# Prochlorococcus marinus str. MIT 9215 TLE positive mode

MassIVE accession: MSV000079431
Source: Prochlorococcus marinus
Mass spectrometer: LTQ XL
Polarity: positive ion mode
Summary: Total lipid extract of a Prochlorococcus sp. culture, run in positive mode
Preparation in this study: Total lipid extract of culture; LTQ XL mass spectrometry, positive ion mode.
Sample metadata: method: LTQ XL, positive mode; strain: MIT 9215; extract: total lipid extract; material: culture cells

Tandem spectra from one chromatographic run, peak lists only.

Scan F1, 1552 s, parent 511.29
191.0063 = 8;
193.1802 = 3;
208.9990 = 4;
211.1526 = 33;
229.1408 = 45;
265.1043 = 12;
285.2539 = 100;
327.1877 = 9;
475.2236 = 3;
493.2674 = 6

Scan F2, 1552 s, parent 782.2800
285.2253 = 88;
286.2559 = 24;
309.3111 = 16;
310.3479 = 10;
311.3683 = 25;
437.2995 = 6;
511.3014 = 100;
512.2723 = 35;
513.3734 = 10;
519.4196 = 22;
520.4771 = 27;
521.4656 = 37;
535.2690 = 10;
536.2777 = 11;
537.3196 = 21;
539.4952 = 9;
555.2208 = 4;
745.4292 = 6;
746.4963 = 9;
747.5790 = 7;
764.3986 = 3;
765.4136 = 5

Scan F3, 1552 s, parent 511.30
190.9695 = 14;
208.9444 = 3;
211.0610 = 47;
212.2175 = 6;
229.2462 = 40;
230.2211 = 5;
264.9825 = 14;
285.2103 = 100;
286.2805 = 12;
327.2537 = 10;
475.0805 = 3

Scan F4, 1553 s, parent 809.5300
555.2387 = 100;
556.2594 = 53;
557.4066 = 14;
579.2183 = 7;
580.2753 = 17;
581.3704 = 37;
582.3420 = 15;
583.4442 = 6

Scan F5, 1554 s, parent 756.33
257.2329 = 6;
285.2213 = 78;
303.1304 = 3;
313.3619 = 5;
437.2955 = 6;
483.3823 = 9;
493.5250 = 5;
494.8375 = 8;
495.4554 = 74;
509.2614 = 3;
511.2487 = 100;
512.3801 = 7;
513.1608 = 11;
721.3557 = 6

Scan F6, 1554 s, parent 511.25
191.0306 = 16;
193.0613 = 4;
211.0499 = 47;
229.1502 = 42;
265.0024 = 9;
285.2005 = 100;
327.2933 = 11;
369.2657 = 3;
475.4321 = 4;
493.2960 = 5

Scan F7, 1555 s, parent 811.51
329.1187 = 6;
555.3081 = 100;
556.2439 = 53;
557.3246 = 19;
558.3709 = 8;
581.3421 = 6;
582.3191 = 19;
583.3807 = 43;
584.3392 = 16

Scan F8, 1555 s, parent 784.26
285.2471 = 82;
286.2584 = 18;
287.3437 = 4;
311.2704 = 31;
312.2905 = 8;
313.2584 = 27;
437.3004 = 5;
511.2969 = 100;
512.3176 = 28;
513.2806 = 18;
520.4432 = 5;
521.4991 = 32;
522.5168 = 18;
523.4744 = 43;
537.2009 = 23;
538.3536 = 11;
539.3453 = 25;
541.0688 = 4;
747.4720 = 8;
748.4398 = 4;
765.3458 = 9;
766.4810 = 4

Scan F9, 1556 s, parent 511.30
191.0070 = 9;
211.0809 = 44;
212.0261 = 7;
229.1839 = 41;
230.1213 = 6;
265.0330 = 13;
285.2113 = 100;
286.2501 = 17;
327.2479 = 12;
328.2500 = 3

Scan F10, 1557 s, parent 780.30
285.2308 = 90;
303.1049 = 4;
309.3264 = 28;
437.3380 = 7;
509.2651 = 3;
511.2769 = 100;
519.5320 = 66;
535.2925 = 28;
537.4500 = 6;
745.5350 = 17;
763.2652 = 6

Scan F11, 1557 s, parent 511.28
191.0205 = 14;
211.1910 = 49;
229.1393 = 42;
265.0365 = 13;
285.2425 = 100;
327.2906 = 14;
475.2378 = 5;
493.3638 = 8

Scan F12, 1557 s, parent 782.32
285.2302 = 86;
286.2519 = 26;
309.2880 = 17;
310.2886 = 9;
311.2713 = 28;
437.1887 = 6;
511.2977 = 100;
512.3064 = 35;
513.3917 = 11;
519.4882 = 22;
520.4894 = 26;
521.4855 = 37;
535.2972 = 10;
536.3696 = 15;
537.2680 = 19;
539.3863 = 6;
555.3890 = 6;
745.4305 = 4;
746.4910 = 10;
747.5661 = 7;
764.5551 = 5;
765.5119 = 7

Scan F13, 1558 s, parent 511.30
190.8958 = 16;
209.0315 = 4;
211.1503 = 45;
212.2411 = 5;
229.1202 = 39;
230.2445 = 9;
265.0447 = 13;
285.1855 = 100;
286.2820 = 20;
327.2161 = 13;
437.3846 = 3;
475.3372 = 5;
493.3346 = 4

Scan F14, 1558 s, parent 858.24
601.3588 = 18;
602.2068 = 12;
603.3442 = 4;
607.2574 = 7;
628.2454 = 6;
629.3281 = 18;
630.2423 = 7;
631.4131 = 7;
801.0920 = 5;
802.2454 = 5;
804.5858 = 5;
809.8028 = 10;
810.5806 = 59;
811.4722 = 100;
812.5047 = 61;
813.6523 = 11;
822.3739 = 7;
823.4842 = 76;
824.6077 = 9;
825.5870 = 7;
838.6992 = 4;
840.2060 = 11

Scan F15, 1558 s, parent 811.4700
345.1493 = 100;
346.9846 = 67;
363.9738 = 20;
397.2318 = 34;
466.0413 = 18;
467.3217 = 22;
510.2222 = 17;
526.5779 = 31;
553.2627 = 29;
554.1680 = 17;
555.2764 = 49;
556.3364 = 62;
565.1677 = 21;
573.2271 = 40;
575.2891 = 18;
581.2902 = 21;
582.2953 = 34;
583.3453 = 45;
584.3283 = 53;
601.4453 = 49;
602.2460 = 30;
737.5677 = 25

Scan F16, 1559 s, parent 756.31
257.2216 = 7;
283.1633 = 5;
285.2287 = 75;
303.2708 = 3;
311.2939 = 3;
313.3381 = 5;
437.2879 = 7;
483.2606 = 13;
493.5537 = 10;
494.7634 = 9;
495.4676 = 65;
509.2645 = 5;
511.2598 = 100;
512.4086 = 12;
513.2398 = 7;
539.3412 = 4;
721.4176 = 5

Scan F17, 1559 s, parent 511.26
190.9560 = 14;
209.0302 = 4;
211.1158 = 40;
229.2739 = 48;
265.0992 = 13;
285.2775 = 100;
327.1532 = 8;
369.1348 = 4;
475.1291 = 4;
493.4202 = 7

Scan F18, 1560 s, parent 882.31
285.2988 = 55;
286.3049 = 11;
311.3696 = 13;
312.3153 = 8;
313.2986 = 41;
521.6080 = 9;
522.7880 = 14;
523.5184 = 100;
539.0700 = 27;
540.2676 = 36;
541.1695 = 64;
579.7075 = 6;
582.2875 = 5;
653.2684 = 6;
654.3488 = 5;
655.1486 = 6;
702.6531 = 8;
812.5670 = 12;
835.3072 = 8;
837.5887 = 9;
863.1703 = 6;
864.0212 = 11

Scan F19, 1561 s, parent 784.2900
285.2574 = 75;
286.2677 = 18;
287.2249 = 4;
311.2182 = 33;
312.2939 = 8;
313.2593 = 29;
437.2234 = 6;
511.3159 = 100;
512.2986 = 27;
513.2637 = 15;
519.4996 = 4;
520.5584 = 4;
521.5038 = 28;
522.6378 = 18;
523.5222 = 44;
537.2632 = 22;
538.3079 = 10;
539.2894 = 29;
540.4142 = 4;
747.4593 = 7;
765.3124 = 8;
766.4263 = 4

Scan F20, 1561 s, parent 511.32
190.9802 = 15;
211.1013 = 61;
212.1880 = 7;
229.1570 = 46;
230.2310 = 11;
265.1887 = 10;
285.2447 = 100;
327.2629 = 12;
328.2166 = 6

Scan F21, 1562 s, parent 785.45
285.3042 = 5;
313.2958 = 6;
349.1754 = 5;
511.2460 = 7;
523.5455 = 7;
533.2170 = 5;
551.1983 = 10;
552.2720 = 6;
555.3554 = 13;
556.3362 = 12;
557.2654 = 17;
559.4394 = 100;
560.5616 = 33;
575.3541 = 13;
576.3022 = 8

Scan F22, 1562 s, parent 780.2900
285.2153 = 88;
309.2863 = 29;
437.3157 = 6;
511.2302 = 100;
519.4514 = 63;
535.3313 = 31;
537.4592 = 6;
745.4460 = 14;
763.4250 = 6

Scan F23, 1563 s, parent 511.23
190.9642 = 13;
211.1097 = 50;
229.2411 = 43;
265.0850 = 13;
285.2857 = 100;
327.3077 = 13;
369.1681 = 3;
475.3254 = 5;
493.2217 = 4

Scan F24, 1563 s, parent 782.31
285.2645 = 97;
286.3453 = 20;
309.2320 = 19;
310.3651 = 8;
311.2712 = 22;
437.2607 = 6;
511.2464 = 100;
512.2662 = 32;
513.3760 = 9;
519.4692 = 28;
520.4777 = 25;
521.4535 = 33;
535.2435 = 17;
536.2379 = 12;
537.2889 = 22;
538.5137 = 3;
539.4442 = 6;
555.2864 = 4;
745.3988 = 5;
746.3592 = 9;
747.5015 = 4;
765.4612 = 5

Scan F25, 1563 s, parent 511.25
191.0123 = 16;
209.0104 = 4;
211.1354 = 53;
229.1935 = 40;
230.2093 = 6;
265.0905 = 14;
285.1914 = 100;
286.2137 = 25;
327.1689 = 15;
328.2068 = 4;
369.3245 = 4;
493.3077 = 7

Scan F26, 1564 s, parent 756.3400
257.2061 = 9;
283.1944 = 8;
285.2193 = 84;
286.2927 = 5;
311.3214 = 7;
313.2860 = 5;
437.2122 = 7;
483.2753 = 16;
484.3843 = 4;
493.4457 = 17;
495.4908 = 74;
509.2779 = 9;
510.6773 = 12;
511.2937 = 100;
512.3022 = 13;
513.1684 = 9;
537.3604 = 4;
539.3604 = 4;
719.3981 = 3;
721.4531 = 5;
737.2457 = 5

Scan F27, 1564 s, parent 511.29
191.0573 = 14;
193.1605 = 3;
209.0500 = 5;
211.1430 = 55;
229.1415 = 48;
265.1076 = 10;
283.2343 = 4;
285.2210 = 100;
286.3216 = 9;
327.2761 = 10;
475.2089 = 4;
493.4220 = 9

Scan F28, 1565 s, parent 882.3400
285.2179 = 60;
286.2372 = 5;
311.2167 = 15;
313.3151 = 65;
521.5004 = 12;
523.4341 = 100;
538.5433 = 5;
539.2434 = 19;
540.2629 = 19;
540.9830 = 77;
701.0419 = 4;
702.2084 = 9;
702.9216 = 7;
863.3345 = 4;
864.3964 = 4

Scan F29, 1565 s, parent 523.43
151.0552 = 14;
163.9136 = 12;
165.0357 = 10;
211.1078 = 100;
221.2033 = 14;
229.2083 = 6;
237.2926 = 5;
239.1756 = 95;
285.1682 = 7;
286.2470 = 40;
293.1830 = 11;
448.4773 = 6

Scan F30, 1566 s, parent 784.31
285.2126 = 73;
286.2664 = 20;
311.3164 = 31;
313.3729 = 38;
437.2368 = 6;
511.2891 = 100;
512.3235 = 34;
513.2737 = 17;
514.2726 = 5;
521.4879 = 24;
522.5197 = 20;
523.5746 = 67;
537.2062 = 21;
538.3422 = 14;
539.3179 = 33;
540.4465 = 7;
556.2998 = 4;
747.5305 = 5;
748.4805 = 5;
749.4928 = 6;
765.3086 = 7;
766.4336 = 5

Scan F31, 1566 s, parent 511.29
191.0414 = 16;
193.1525 = 3;
209.0868 = 6;
211.0672 = 50;
212.2150 = 4;
229.1058 = 50;
230.1342 = 4;
265.1155 = 17;
266.1062 = 4;
285.2546 = 100;
286.2916 = 19;
327.2827 = 12;
493.2688 = 5

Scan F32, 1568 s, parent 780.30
235.2300 = 4;
285.3112 = 94;
309.2865 = 30;
437.2990 = 6;
511.2590 = 100;
518.7385 = 5;
519.4662 = 60;
535.4074 = 35;
537.4122 = 7;
745.4044 = 15;
763.3085 = 6

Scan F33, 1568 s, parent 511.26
190.9773 = 10;
193.0450 = 3;
211.1279 = 55;
229.1406 = 49;
265.1097 = 15;
285.2081 = 100;
327.3029 = 17;
475.2809 = 5

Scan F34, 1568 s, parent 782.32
285.2471 = 82;
286.2897 = 23;
309.2533 = 16;
310.2765 = 9;
311.2414 = 27;
437.2600 = 5;
511.2988 = 100;
512.2604 = 33;
513.3331 = 9;
519.4682 = 17;
520.5065 = 20;
521.5674 = 41;
535.2526 = 10;
536.2315 = 12;
537.3281 = 24;
539.4840 = 8;
555.2490 = 8;
746.5974 = 8;
747.5306 = 6;
765.3839 = 6

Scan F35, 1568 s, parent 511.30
150.9273 = 4;
190.9462 = 17;
209.0890 = 6;
211.0762 = 54;
212.0398 = 8;
229.1246 = 43;
230.1965 = 9;
265.0973 = 20;
285.2718 = 100;
286.3075 = 16;
327.1898 = 19;
328.1740 = 5;
475.3917 = 3;
493.2258 = 5

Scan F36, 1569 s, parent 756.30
257.2154 = 10;
283.2238 = 8;
285.2237 = 71;
286.1489 = 4;
303.0638 = 3;
311.2967 = 6;
313.3256 = 4;
437.2277 = 6;
483.2380 = 19;
484.2211 = 3;
493.4922 = 16;
495.4551 = 60;
509.2839 = 10;
511.2526 = 100;
512.3615 = 12;
513.2319 = 9;
537.2906 = 4;
721.4276 = 5;
737.3096 = 5

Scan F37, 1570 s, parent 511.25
191.0798 = 12;
209.1082 = 5;
211.1366 = 49;
229.2504 = 56;
257.1517 = 4;
265.0825 = 12;
283.1457 = 8;
285.2423 = 100;
286.3522 = 7;
327.2675 = 9;
493.3514 = 10

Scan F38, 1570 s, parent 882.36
285.2181 = 99;
286.2273 = 16;
311.3372 = 45;
312.2718 = 18;
313.2946 = 64;
521.4500 = 21;
522.5078 = 19;
523.4850 = 99;
538.6497 = 17;
539.2994 = 44;
539.9106 = 18;
540.8912 = 100;
683.3390 = 4;
684.5393 = 4;
700.3138 = 7;
701.2102 = 11;
701.9542 = 8;
702.5940 = 6;
864.2359 = 3

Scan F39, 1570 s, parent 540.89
211.0278 = 12;
211.9231 = 3;
219.0503 = 17;
237.1367 = 34;
246.8912 = 3;
255.2033 = 17;
283.2805 = 4;
285.2377 = 69;
286.3121 = 39;
293.1629 = 4;
294.3210 = 7;
311.1622 = 63;
312.3663 = 32;
313.3148 = 3;
521.5150 = 100;
522.6019 = 75;
523.6738 = 3

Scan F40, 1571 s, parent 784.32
285.2383 = 77;
286.2520 = 19;
311.2877 = 34;
312.3280 = 10;
313.2814 = 40;
437.2061 = 7;
511.2867 = 100;
512.3026 = 29;
513.2755 = 16;
520.7888 = 5;
521.4999 = 25;
522.6503 = 25;
523.5418 = 60;
537.3217 = 19;
538.5496 = 14;
539.3271 = 31;
540.3360 = 5;
541.0444 = 7;
557.4348 = 6;
747.4098 = 7;
749.5482 = 5;
765.3118 = 8

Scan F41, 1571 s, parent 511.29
190.9598 = 13;
208.9951 = 6;
211.0811 = 49;
212.1406 = 6;
229.1997 = 46;
230.1997 = 5;
265.0819 = 16;
285.2031 = 100;
286.3147 = 18;
327.3148 = 12;
493.3452 = 3

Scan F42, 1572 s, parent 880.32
285.2319 = 93;
311.3514 = 72;
521.4695 = 71;
538.3627 = 8;
539.2707 = 100;
579.5981 = 3;
683.5067 = 7;
700.0808 = 4;
700.8878 = 16;
811.5237 = 7;
863.3166 = 3

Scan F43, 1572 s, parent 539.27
170.8519 = 14;
211.2083 = 27;
229.2534 = 31;
285.3415 = 100;
293.3209 = 6;
313.3269 = 3;
520.4890 = 5;
521.5795 = 93

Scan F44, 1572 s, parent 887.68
469.3351 = 8;
631.4284 = 100;
632.4066 = 38;
633.4241 = 4;
657.4059 = 7;
658.3961 = 7;
659.4170 = 32;
660.4407 = 11;
725.5692 = 7;
726.6377 = 3

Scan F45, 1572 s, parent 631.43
347.1829 = 12;
405.1310 = 20;
469.3225 = 100;
470.3406 = 28

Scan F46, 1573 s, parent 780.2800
235.2279 = 3;
285.3176 = 81;
309.2352 = 26;
437.2643 = 6;
511.2369 = 100;
518.6644 = 6;
519.5688 = 58;
535.2462 = 29;
536.6093 = 5;
537.4554 = 4;
745.3697 = 14;
763.4761 = 5

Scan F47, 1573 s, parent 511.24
190.9047 = 21;
211.1149 = 42;
229.1087 = 47;
265.0919 = 13;
285.2778 = 100;
327.2006 = 7;
493.2399 = 4

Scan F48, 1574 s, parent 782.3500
285.1851 = 87;
286.2358 = 24;
303.1335 = 4;
309.2230 = 14;
310.3271 = 9;
311.2983 = 29;
437.2552 = 5;
438.2305 = 3;
511.2808 = 100;
512.2952 = 38;
513.3017 = 10;
519.4332 = 14;
520.4719 = 22;
521.5400 = 40;
535.3405 = 7;
536.3332 = 13;
537.3145 = 24;
539.4344 = 7;
555.2109 = 5;
746.3844 = 7;
747.3928 = 9;
765.3170 = 8

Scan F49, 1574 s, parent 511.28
190.9396 = 12;
211.0659 = 55;
212.1047 = 5;
229.1662 = 36;
230.2153 = 5;
265.0831 = 13;
285.2453 = 100;
286.3116 = 20;
327.3414 = 8;
475.3550 = 3

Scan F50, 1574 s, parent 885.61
285.2278 = 5;
286.3003 = 3;
313.2682 = 6;
469.3483 = 6;
495.4203 = 3;
523.5815 = 6;
524.5271 = 9;
525.6238 = 7;
541.0847 = 6;
542.0224 = 14;
543.0342 = 7;
629.4044 = 4;
631.3773 = 100;
632.3561 = 25;
657.3825 = 37;
658.3972 = 11;
723.5056 = 7;
724.6249 = 4

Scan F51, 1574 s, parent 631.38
347.1603 = 10;
405.1834 = 17;
469.3259 = 100;
470.3822 = 21

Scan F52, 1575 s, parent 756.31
257.2234 = 11;
283.2405 = 8;
285.2107 = 75;
286.2726 = 4;
311.2210 = 6;
313.3091 = 4;
437.1811 = 9;
483.2230 = 17;
484.2725 = 4;
493.4694 = 17;
494.4348 = 8;
495.5162 = 65;
509.3229 = 10;
511.2222 = 100;
512.2966 = 14;
513.1390 = 9;
537.3566 = 3;
721.4398 = 5;
737.3515 = 5

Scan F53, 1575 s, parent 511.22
190.9696 = 10;
209.0661 = 5;
211.2259 = 38;
229.2080 = 47;
265.0586 = 9;
283.1229 = 4;
285.2676 = 100;
286.2304 = 6;
327.3050 = 9;
475.2252 = 4;
493.3806 = 7

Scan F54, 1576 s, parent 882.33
285.2423 = 100;
286.3166 = 19;
311.2790 = 74;
312.3014 = 20;
313.2882 = 13;
521.4397 = 47;
522.4903 = 27;
523.4814 = 15;
538.4892 = 18;
539.2708 = 100;
540.2373 = 38;
541.1996 = 10;
683.5017 = 5;
684.5966 = 4;
700.6624 = 21;
701.4666 = 7;
702.0738 = 6

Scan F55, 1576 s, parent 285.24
79.0099 = 4;
81.0056 = 33;
83.0006 = 9;
85.0188 = 9;
88.9853 = 7;
95.0250 = 76;
95.9536 = 9;
97.0453 = 20;
104.1144 = 4;
109.1173 = 52;
111.0435 = 22;
123.0244 = 40;
137.0694 = 29;
148.9637 = 4;
151.1730 = 5;
193.1628 = 15;
211.1663 = 47;
212.2067 = 10;
229.1775 = 100;
230.1113 = 18

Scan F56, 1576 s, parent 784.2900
285.2346 = 79;
286.2347 = 17;
311.2374 = 35;
312.3873 = 11;
313.2974 = 33;
437.2202 = 6;
511.2767 = 100;
512.3196 = 33;
513.2840 = 16;
521.4579 = 28;
522.4712 = 16;
523.6164 = 63;
537.3524 = 20;
538.4318 = 12;
539.3212 = 30;
540.3314 = 5;
541.1489 = 5;
555.3080 = 7;
557.4180 = 6;
747.3987 = 6;
749.5052 = 6;
765.2896 = 8

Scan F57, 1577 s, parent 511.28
182.8503 = 4;
190.9704 = 11;
208.9520 = 5;
211.0807 = 44;
212.1003 = 5;
229.2534 = 46;
230.1818 = 7;
265.0031 = 5;
284.2684 = 3;
285.2328 = 100;
286.2944 = 19;
328.3400 = 3;
493.4421 = 10

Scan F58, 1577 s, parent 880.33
285.2181 = 100;
311.2515 = 75;
313.2589 = 5;
521.5292 = 68;
538.5218 = 18;
539.1906 = 85;
683.5433 = 6;
700.2753 = 9;
700.8981 = 9

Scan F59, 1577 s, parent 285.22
80.9114 = 28;
82.9467 = 5;
84.9785 = 6;
88.9969 = 4;
95.0135 = 52;
96.9359 = 17;
103.0323 = 9;
109.0486 = 61;
111.0243 = 30;
122.9842 = 34;
137.0622 = 23;
149.1949 = 4;
151.0625 = 9;
173.1478 = 4;
193.1599 = 5;
211.1262 = 35;
229.2709 = 100

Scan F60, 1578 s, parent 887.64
469.2983 = 6;
631.4364 = 100;
632.4542 = 30;
633.3947 = 4;
657.3786 = 22;
658.4123 = 9;
659.4062 = 17;
660.4438 = 5;
723.4927 = 5;
725.5577 = 3

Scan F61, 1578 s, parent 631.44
347.1334 = 10;
405.1608 = 17;
469.3273 = 100;
470.3279 = 24

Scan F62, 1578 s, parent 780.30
235.2917 = 4;
285.2417 = 85;
309.2624 = 27;
437.2346 = 6;
509.3192 = 4;
511.3190 = 100;
518.5544 = 6;
519.5578 = 58;
535.2663 = 33;
536.3891 = 4;
537.4216 = 6;
745.4891 = 15;
763.3460 = 4

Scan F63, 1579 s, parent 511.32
191.0532 = 18;
209.0270 = 3;
211.1310 = 46;
229.2545 = 57;
265.0676 = 17;
285.2947 = 100;
327.1739 = 9;
369.3226 = 4;
475.1868 = 6
